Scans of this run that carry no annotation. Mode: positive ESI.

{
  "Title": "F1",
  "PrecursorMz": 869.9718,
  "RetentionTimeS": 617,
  "mz_values": [523.4639,535.4708,537.4847,547.4726,549.4954,551.4898,551.5114,561.4828,563.5005,575.4927,577.5205,589.5186,598.5901,852.7189],
  "intensity_values": [187,605,529,158,719,158,133,791,1000,492,196,376,148,228]
}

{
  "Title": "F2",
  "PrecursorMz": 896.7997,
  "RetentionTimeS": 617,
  "mz_values": [269.2269,287.2365,311.2366,313.2729,549.4857,551.5004,575.5004,577.5151,597.4852,599.5008,623.5001,625.5164,879.7384,893.8770],
  "intensity_values": [46,60,90,123,331,1000,631,309,132,158,724,117,390,46]
}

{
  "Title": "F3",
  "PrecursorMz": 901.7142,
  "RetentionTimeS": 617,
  "mz_values": [59.0633,577.5093,599.4991,600.5010,601.5083,602.5137,603.5224,604.5258,605.5376,606.5428,627.5239,628.5327,866.7822,884.7624],
  "intensity_values": [94,97,175,420,928,1000,914,759,166,119,89,95,95,812]
}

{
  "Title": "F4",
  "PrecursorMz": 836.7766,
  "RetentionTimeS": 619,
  "mz_values": [536.4738,537.4785,538.4876,549.4866,550.4914,551.4948,562.4898,563.4958,564.5046,565.5081,576.5067,577.5074,579.5220,591.5240],
  "intensity_values": [378,570,262,254,403,608,687,1000,488,594,314,515,337,239]
}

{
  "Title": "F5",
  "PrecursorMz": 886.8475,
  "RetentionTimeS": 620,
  "mz_values": [339.2900,573.4892,575.5043,577.5167,587.5029,589.5175,591.5325,599.5021,601.5172,603.5372,613.5154,615.5370,868.8392,869.7552],
  "intensity_values": [45,46,53,346,916,1000,52,234,783,55,82,87,51,335]
}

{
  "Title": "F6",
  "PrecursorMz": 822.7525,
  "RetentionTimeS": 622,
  "mz_values": [239.2365,521.4531,523.4667,547.7274,549.4821,550.4710,551.0209,551.4973,577.5126,579.5281,805.7227,820.1104,822.7455],
  "intensity_values": [67,196,716,41,1000,45,91,534,733,56,80,54,376]
}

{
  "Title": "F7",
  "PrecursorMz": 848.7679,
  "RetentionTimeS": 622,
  "mz_values": [237.2211,265.2524,547.4693,549.4821,551.0204,551.5023,575.4974,577.5123,603.5289,831.7366,846.0371,848.7599],
  "intensity_values": [42,62,69,1000,44,160,903,868,427,172,58,427]
}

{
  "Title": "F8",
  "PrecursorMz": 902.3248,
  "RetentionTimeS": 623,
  "mz_values": [577.5056,578.5195,579.5200,580.5247,596.8526,597.8571,601.5103,602.5085,603.5234,613.8893,627.5265,628.5286,884.7653,902.3176],
  "intensity_values": [50,136,203,175,42,666,65,70,49,333,64,93,98,1000]
}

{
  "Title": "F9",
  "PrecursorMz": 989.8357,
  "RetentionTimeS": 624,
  "mz_values": [575.5020,827.7054,904.7554,929.7039,930.7062,989.8215],
  "intensity_values": [47,56,43,1000,149,526]
}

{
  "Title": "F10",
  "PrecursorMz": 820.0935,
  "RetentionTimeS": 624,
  "mz_values": [195.0390,369.3570,521.4500,522.4612,523.4643,523.4940,546.5447,547.4747,548.4799,549.4854,575.5016,577.5223,761.5865,802.6992],
  "intensity_values": [150,572,691,109,246,137,168,1000,196,725,877,245,132,136]
}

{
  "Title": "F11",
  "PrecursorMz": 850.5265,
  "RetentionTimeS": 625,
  "mz_values": [549.4857,550.4892,551.4932,552.5047,553.5085,575.5020,576.5048,577.5089,578.5203,579.5234,604.5363,605.5402,833.7450],
  "intensity_values": [297,721,670,287,240,340,1000,979,545,506,114,127,74]
}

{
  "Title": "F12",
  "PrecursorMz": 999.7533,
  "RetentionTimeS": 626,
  "mz_values": [116.9674,195.0364,999.7470],
  "intensity_values": [47,1000,849]
}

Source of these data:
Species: Homo sapiens
Sample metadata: material: fasted plasma; method: positive mode QTOF; clinical group: bipolar disorder (type I)
Project: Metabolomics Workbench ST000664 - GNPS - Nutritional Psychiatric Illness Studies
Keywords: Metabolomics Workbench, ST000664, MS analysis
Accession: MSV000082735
